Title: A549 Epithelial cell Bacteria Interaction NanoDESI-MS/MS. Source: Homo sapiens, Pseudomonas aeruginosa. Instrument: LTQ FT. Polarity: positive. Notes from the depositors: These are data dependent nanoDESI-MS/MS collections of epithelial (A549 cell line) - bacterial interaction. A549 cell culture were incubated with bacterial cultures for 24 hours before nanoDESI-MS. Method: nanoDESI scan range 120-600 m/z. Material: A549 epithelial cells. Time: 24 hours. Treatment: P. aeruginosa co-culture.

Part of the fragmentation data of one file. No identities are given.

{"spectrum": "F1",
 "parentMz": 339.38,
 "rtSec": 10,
 "mz": [198.02, 212.16, 226.04, 240.18, 254.11, 268.12, 282.24, 303.20, 304.21, 321.15, 322.15],
 "intensity": [5, 4, 6, 5, 5, 5, 4, 52, 9, 100, 20]}

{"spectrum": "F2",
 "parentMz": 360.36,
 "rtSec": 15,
 "mz": [118.82, 228.00, 231.10, 240.05, 241.04, 245.00, 246.04, 263.19, 268.19, 278.00, 288.96, 299.14, 301.10, 301.90, 314.99, 337.04, 338.28, 340.05, 341.24, 342.08, 343.08, 344.14, 350.32, 351.68, 352.22, 354.24, 355.26, 356.27],
 "intensity": [7, 7, 7, 11, 5, 7, 5, 26, 18, 7, 11, 5, 10, 27, 12, 5, 8, 6, 29, 62, 36, 5, 5, 13, 5, 100, 33, 32]}

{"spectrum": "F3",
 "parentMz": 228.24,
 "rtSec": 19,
 "mz": [69.81, 112.77, 115.93, 128.99, 158.96, 168.78, 169.91, 171.98, 175.07, 183.02, 186.04, 186.88, 193.02, 199.99, 205.90, 208.98, 209.99, 210.96, 212.05],
 "intensity": [14, 5, 11, 4, 5, 100, 26, 7, 14, 14, 5, 6, 40, 8, 5, 26, 59, 81, 6]}

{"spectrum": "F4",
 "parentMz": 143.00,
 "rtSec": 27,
 "mz": [82.76, 96.85, 100.83, 101.76, 114.85, 119.76, 124.82, 125.85],
 "intensity": [4, 9, 5, 100, 6, 57, 67, 6]}

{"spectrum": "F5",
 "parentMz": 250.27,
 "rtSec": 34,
 "mz": [96.84, 109.92, 114.74, 134.87, 135.86, 137.93, 153.94, 165.96, 177.01, 178.05, 191.01, 191.95, 192.85, 204.00, 206.02, 207.01, 221.02, 221.92, 223.01, 230.99, 231.99, 233.02, 233.97],
 "intensity": [35, 16, 18, 26, 64, 16, 11, 48, 8, 14, 32, 26, 52, 8, 10, 8, 9, 9, 100, 5, 19, 42, 67]}

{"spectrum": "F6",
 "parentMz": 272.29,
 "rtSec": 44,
 "mz": [158.87, 159.88, 171.91, 172.89, 173.94, 185.92, 186.92],
 "intensity": [100, 23, 37, 17, 6, 12, 5]}

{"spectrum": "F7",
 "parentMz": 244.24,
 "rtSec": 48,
 "mz": [158.88, 159.87, 171.88, 172.92, 173.92, 225.97, 226.93],
 "intensity": [100, 20, 21, 9, 5, 8, 5]}

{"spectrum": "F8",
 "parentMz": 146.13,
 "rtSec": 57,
 "mz": [57.79, 71.83, 74.82, 111.88, 128.92],
 "intensity": [8, 45, 23, 5, 100]}

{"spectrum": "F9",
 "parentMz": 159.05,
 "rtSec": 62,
 "mz": [69.85, 73.94, 86.90, 88.95, 90.71, 91.90, 101.90, 106.84, 111.84, 112.92, 113.90, 114.85, 115.92, 116.86, 117.87, 129.85, 130.84, 131.87, 139.95, 140.83, 141.94, 142.97, 146.88],
 "intensity": [14, 5, 5, 8, 100, 11, 10, 43, 44, 18, 39, 50, 10, 17, 21, 84, 43, 51, 8, 41, 13, 4, 7]}

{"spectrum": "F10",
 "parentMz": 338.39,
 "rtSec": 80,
 "mz": [198.02, 212.06, 226.06, 240.07, 254.12, 268.14, 303.21, 304.21, 321.15, 322.15],
 "intensity": [5, 5, 6, 6, 6, 5, 53, 6, 100, 10]}

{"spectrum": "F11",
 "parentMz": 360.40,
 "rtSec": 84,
 "mz": [213.94, 220.02, 227.91, 229.06, 243.99, 245.02, 263.02, 263.99, 280.08, 289.02, 291.97, 301.00, 301.92, 303.02, 314.98, 316.81, 324.90, 331.13, 336.86, 341.11, 341.97, 343.04, 344.09, 350.39, 352.00, 354.22, 355.30, 356.21],
 "intensity": [12, 12, 22, 14, 14, 39, 28, 15, 13, 16, 15, 16, 33, 25, 13, 16, 23, 13, 15, 57, 63, 80, 32, 18, 28, 100, 51, 34]}

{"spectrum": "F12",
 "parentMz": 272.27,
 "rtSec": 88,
 "mz": [158.88, 159.88, 171.90, 172.91, 173.91, 185.91, 186.93],
 "intensity": [100, 20, 38, 16, 5, 13, 5]}

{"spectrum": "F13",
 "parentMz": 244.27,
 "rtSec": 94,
 "mz": [158.88, 159.86, 171.89, 172.91, 174.01, 185.90, 225.97, 226.95],
 "intensity": [100, 21, 21, 9, 4, 5, 10, 6]}

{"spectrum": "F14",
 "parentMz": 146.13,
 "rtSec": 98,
 "mz": [57.77, 71.81, 74.81, 103.78, 111.88, 128.91],
 "intensity": [10, 48, 24, 5, 6, 100]}

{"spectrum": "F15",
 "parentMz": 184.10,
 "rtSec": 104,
 "mz": [59.80, 85.82, 124.79, 155.97, 165.90, 167.01, 167.90],
 "intensity": [13, 100, 18, 4, 5, 5, 7]}

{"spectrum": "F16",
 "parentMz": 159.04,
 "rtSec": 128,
 "mz": [69.88, 73.94, 88.94, 90.71, 91.89, 101.95, 106.76, 111.84, 112.92, 113.81, 114.85, 115.91, 116.78, 117.88, 129.85, 130.94, 131.85, 139.94, 140.91, 141.99],
 "intensity": [5, 5, 7, 100, 15, 5, 25, 16, 7, 40, 15, 4, 10, 12, 100, 35, 37, 4, 14, 7]}

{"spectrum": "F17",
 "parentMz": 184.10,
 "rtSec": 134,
 "mz": [59.79, 85.84, 124.78, 142.87, 155.91, 165.89, 167.01, 167.91],
 "intensity": [13, 100, 20, 5, 6, 6, 5, 11]}

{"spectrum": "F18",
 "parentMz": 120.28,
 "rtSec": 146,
 "mz": [73.78, 78.85, 90.86, 91.93, 92.82, 93.92, 101.76, 102.81, 104.89, 108.71],
 "intensity": [15, 12, 5, 6, 100, 5, 61, 29, 5, 7]}

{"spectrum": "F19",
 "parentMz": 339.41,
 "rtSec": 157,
 "mz": [149.03, 184.02, 198.01, 212.08, 226.05, 240.09, 254.12, 268.12, 282.16, 303.19, 304.20, 321.16, 322.15],
 "intensity": [5, 4, 5, 6, 6, 6, 6, 5, 4, 55, 11, 100, 21]}

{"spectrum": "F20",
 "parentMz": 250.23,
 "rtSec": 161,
 "mz": [96.89, 135.04, 135.94, 204.01, 205.95, 221.04, 221.99, 223.01, 231.05, 232.06, 233.07, 238.04, 241.05],
 "intensity": [57, 9, 100, 14, 8, 23, 16, 15, 46, 75, 61, 8, 9]}

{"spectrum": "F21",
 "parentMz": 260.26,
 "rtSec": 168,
 "mz": [158.96, 161.84, 172.01, 174.89, 175.97, 187.99, 189.00, 190.02, 241.06, 242.06, 243.04],
 "intensity": [11, 35, 5, 100, 14, 6, 5, 4, 8, 13, 6]}

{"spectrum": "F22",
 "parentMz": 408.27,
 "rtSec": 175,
 "mz": [210.00, 221.04, 236.06, 248.11, 249.06, 250.16, 256.96, 266.14, 267.13, 278.11, 280.12, 292.05, 308.15, 339.96, 348.00, 349.07, 350.01, 350.91, 361.27, 362.20, 363.19, 364.04, 378.71, 379.22, 380.05, 389.14, 390.10, 391.13],
 "intensity": [14, 14, 18, 12, 24, 39, 19, 50, 22, 32, 14, 27, 21, 19, 12, 37, 30, 12, 47, 50, 22, 22, 88, 41, 54, 69, 100, 30]}

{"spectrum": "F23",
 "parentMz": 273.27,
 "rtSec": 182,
 "mz": [158.88, 159.87, 171.90, 172.93, 173.92, 185.92],
 "intensity": [100, 23, 35, 10, 6, 6]}

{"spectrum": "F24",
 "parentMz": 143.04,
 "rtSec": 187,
 "mz": [73.93, 74.87, 82.81, 83.89, 85.92, 95.88, 96.92, 97.91, 99.90, 100.82, 101.74, 113.94, 114.91, 115.91, 119.77, 124.75, 125.97],
 "intensity": [5, 5, 12, 6, 8, 5, 7, 6, 5, 8, 73, 7, 32, 9, 32, 100, 7]}

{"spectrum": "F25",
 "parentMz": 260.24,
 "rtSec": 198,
 "mz": [134.91, 158.94, 161.86, 172.00, 174.90, 176.00, 187.99, 189.09, 202.84, 241.02, 242.07, 243.01],
 "intensity": [5, 20, 71, 6, 100, 14, 6, 5, 6, 15, 27, 6]}

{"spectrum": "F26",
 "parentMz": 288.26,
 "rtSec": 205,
 "mz": [158.96, 159.97, 161.85, 169.88, 171.06, 171.99, 174.97, 175.98, 188.06, 188.93, 228.04, 228.89, 229.91, 252.00, 269.08, 270.03, 271.07, 288.00],
 "intensity": [16, 4, 51, 11, 4, 7, 43, 13, 4, 6, 4, 19, 7, 5, 33, 100, 22, 4]}

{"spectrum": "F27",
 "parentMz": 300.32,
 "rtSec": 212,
 "mz": [158.87, 160.03, 160.96, 170.87, 171.99, 172.97, 175.01, 186.01, 188.99, 210.98, 212.00, 225.01, 231.91, 232.85, 241.96, 243.00, 245.03, 253.94, 255.05, 257.10, 258.96, 271.05, 272.00, 272.89, 276.74, 281.09, 282.09, 283.10],
 "intensity": [75, 14, 10, 19, 44, 24, 13, 15, 15, 67, 7, 17, 13, 18, 17, 13, 24, 12, 19, 8, 9, 90, 23, 21, 11, 18, 100, 53]}

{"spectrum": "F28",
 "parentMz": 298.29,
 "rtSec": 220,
 "mz": [135.93, 158.98, 159.95, 169.91, 171.89, 173.02, 185.00, 186.05, 200.04, 210.98, 225.01, 226.03, 239.00, 251.15, 252.06, 253.02, 255.08, 256.23, 262.15, 263.04, 269.02, 269.94, 271.02, 279.18, 280.06, 281.08, 282.17, 288.91],
 "intensity": [16, 27, 19, 7, 100, 16, 11, 28, 9, 46, 18, 10, 10, 10, 11, 14, 9, 11, 20, 9, 18, 27, 75, 23, 89, 49, 23, 9]}

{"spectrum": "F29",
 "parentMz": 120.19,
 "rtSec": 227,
 "mz": [73.79, 78.85, 90.90, 91.92, 92.81, 93.93, 101.76, 102.81],
 "intensity": [14, 5, 15, 7, 100, 8, 33, 37]}

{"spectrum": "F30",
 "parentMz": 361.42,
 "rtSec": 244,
 "mz": [209.93, 244.90, 248.37, 250.13, 280.09, 302.97, 303.91, 314.86, 316.01, 318.31, 320.13, 324.87, 332.42, 338.08, 342.31, 343.12, 344.24, 345.51, 354.23, 355.24, 356.30, 357.24],
 "intensity": [12, 12, 4, 5, 7, 20, 7, 5, 8, 5, 5, 14, 5, 5, 33, 69, 50, 5, 34, 38, 100, 13]}

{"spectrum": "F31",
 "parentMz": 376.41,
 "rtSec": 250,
 "mz": [248.04, 249.08, 250.14, 262.13, 264.18, 265.88, 276.13, 279.91, 290.19, 292.19, 293.83, 331.14, 357.24, 358.25, 359.20, 370.24, 371.23, 372.22],
 "intensity": [8, 5, 13, 7, 6, 6, 8, 6, 5, 5, 5, 7, 45, 52, 38, 100, 34, 39]}

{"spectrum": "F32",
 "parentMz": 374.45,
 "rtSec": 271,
 "mz": [313.18, 315.90, 330.14, 355.24, 356.14, 357.14, 370.24],
 "intensity": [5, 14, 10, 42, 88, 20, 100]}

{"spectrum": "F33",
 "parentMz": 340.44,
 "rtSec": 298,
 "mz": [223.97, 241.15, 281.94, 283.04, 304.17, 321.25, 322.16, 323.19],
 "intensity": [4, 4, 5, 4, 49, 7, 100, 11]}

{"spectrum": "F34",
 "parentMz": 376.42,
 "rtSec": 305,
 "mz": [250.22, 258.86, 318.05, 318.99, 357.24, 358.17, 359.12, 370.26, 371.24, 372.28],
 "intensity": [6, 6, 7, 25, 31, 83, 41, 100, 29, 28]}

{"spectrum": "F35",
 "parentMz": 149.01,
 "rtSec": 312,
 "mz": [66.89, 80.71, 92.82, 93.92, 101.90, 104.89, 105.83, 106.83, 107.87, 119.89, 120.85, 121.92, 129.84, 130.85, 131.96, 132.92],
 "intensity": [7, 76, 56, 4, 7, 7, 10, 70, 11, 33, 100, 9, 43, 40, 6, 7]}

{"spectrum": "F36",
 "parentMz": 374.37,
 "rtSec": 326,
 "mz": [313.14, 315.98, 316.90, 330.13, 340.00, 344.09, 355.13, 356.11, 357.01, 370.19],
 "intensity": [9, 41, 14, 24, 14, 4, 49, 100, 33, 30]}

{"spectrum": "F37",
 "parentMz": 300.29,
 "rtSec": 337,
 "mz": [158.88, 159.99, 172.02, 173.00, 186.01, 187.00, 210.99, 271.03, 281.08, 282.12, 283.08],
 "intensity": [100, 26, 58, 32, 13, 6, 14, 24, 10, 85, 8]}

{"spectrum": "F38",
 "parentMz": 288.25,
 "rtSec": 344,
 "mz": [158.99, 161.98, 172.05, 174.96, 175.94, 188.00, 188.54, 189.09, 228.95, 269.08, 270.10, 271.00],
 "intensity": [8, 33, 4, 100, 14, 10, 15, 10, 5, 50, 100, 29]}

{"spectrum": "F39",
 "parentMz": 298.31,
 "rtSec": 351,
 "mz": [158.89, 159.98, 171.90, 173.01, 184.01, 185.01, 185.93, 200.04, 211.00, 214.04, 256.16, 270.01, 271.04, 280.10, 281.14],
 "intensity": [27, 21, 100, 11, 5, 9, 24, 8, 6, 5, 9, 6, 10, 28, 9]}

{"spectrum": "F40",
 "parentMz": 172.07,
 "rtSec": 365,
 "mz": [85.91, 93.91, 94.90, 99.91, 114.86, 125.00, 125.92, 127.00, 128.95, 129.94, 130.92, 142.98, 143.82, 145.00, 148.81, 152.98, 153.90, 154.96, 155.91],
 "intensity": [5, 11, 15, 20, 7, 5, 9, 5, 8, 8, 35, 20, 100, 29, 5, 23, 78, 100, 4]}

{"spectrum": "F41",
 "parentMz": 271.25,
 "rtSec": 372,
 "mz": [158.89, 159.88, 171.90, 172.92, 173.92, 183.92, 184.93, 185.91, 187.02, 199.94, 214.06, 228.01, 253.05],
 "intensity": [94, 28, 100, 23, 5, 13, 46, 50, 6, 8, 4, 5, 5]}

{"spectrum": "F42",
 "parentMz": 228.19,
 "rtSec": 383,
 "mz": [168.82, 174.96, 191.99, 192.99, 208.97, 210.04, 210.98],
 "intensity": [8, 33, 5, 82, 12, 65, 100]}

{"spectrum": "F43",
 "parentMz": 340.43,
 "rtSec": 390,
 "mz": [241.18, 304.20, 305.17, 322.16, 323.16],
 "intensity": [4, 55, 6, 100, 12]}

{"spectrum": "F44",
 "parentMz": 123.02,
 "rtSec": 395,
 "mz": [56.91, 66.79, 80.82, 81.75, 93.91, 94.80, 99.75, 103.82],
 "intensity": [6, 13, 77, 100, 6, 49, 28, 5]}

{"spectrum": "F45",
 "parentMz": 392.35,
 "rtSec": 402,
 "mz": [236.08, 245.02, 250.15, 260.86, 262.12, 264.13, 276.10, 276.90, 294.25, 331.98, 333.00, 333.93, 334.97, 347.14, 348.14, 349.11, 373.09, 374.05, 375.10],
 "intensity": [23, 7, 30, 7, 13, 12, 9, 5, 13, 11, 8, 17, 12, 6, 5, 9, 24, 100, 20]}

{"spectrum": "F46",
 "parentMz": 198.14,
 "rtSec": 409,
 "mz": [80.81, 137.93, 151.95, 154.97, 156.86, 162.95, 168.93, 170.00, 179.02, 179.91, 180.94, 181.95, 182.88, 184.01],
 "intensity": [5, 6, 4, 6, 9, 35, 15, 8, 5, 17, 100, 6, 6, 5]}

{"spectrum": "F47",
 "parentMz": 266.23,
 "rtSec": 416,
 "mz": [80.89, 94.93, 96.91, 108.96, 120.95, 122.97, 135.01, 137.00, 149.02, 151.03, 163.06, 165.00, 191.13, 220.07, 236.05, 237.05, 237.99, 239.00, 242.87, 246.03, 247.08, 248.00, 249.03, 250.97, 255.88, 256.86, 262.02, 266.00],
 "intensity": [10, 13, 9, 7, 7, 6, 12, 10, 11, 12, 7, 9, 5, 34, 6, 8, 33, 8, 10, 16, 100, 83, 38, 8, 8, 6, 20, 7]}

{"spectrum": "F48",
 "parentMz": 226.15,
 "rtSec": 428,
 "mz": [128.96, 158.75, 161.93, 166.94, 168.95, 173.06, 179.98, 191.01, 197.04, 198.04, 206.93, 207.94, 208.98, 210.05],
 "intensity": [13, 25, 8, 4, 4, 4, 4, 25, 11, 5, 18, 75, 100, 8]}

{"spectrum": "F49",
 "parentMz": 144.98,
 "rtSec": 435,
 "mz": [86.90, 97.93, 102.81, 103.74, 116.91, 117.90, 121.84, 125.92, 126.91, 127.85, 128.93, 132.80],
 "intensity": [5, 5, 37, 100, 10, 12, 10, 5, 6, 15, 11, 10]}

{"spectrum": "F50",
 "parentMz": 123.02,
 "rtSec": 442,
 "mz": [66.88, 80.82, 81.75, 94.79, 99.76],
 "intensity": [4, 31, 100, 32, 29]}

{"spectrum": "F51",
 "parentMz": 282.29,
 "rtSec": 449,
 "mz": [133.99, 211.10, 247.10, 253.95, 263.08, 264.04, 264.94, 265.90, 266.96],
 "intensity": [9, 10, 4, 5, 7, 49, 100, 63, 29]}
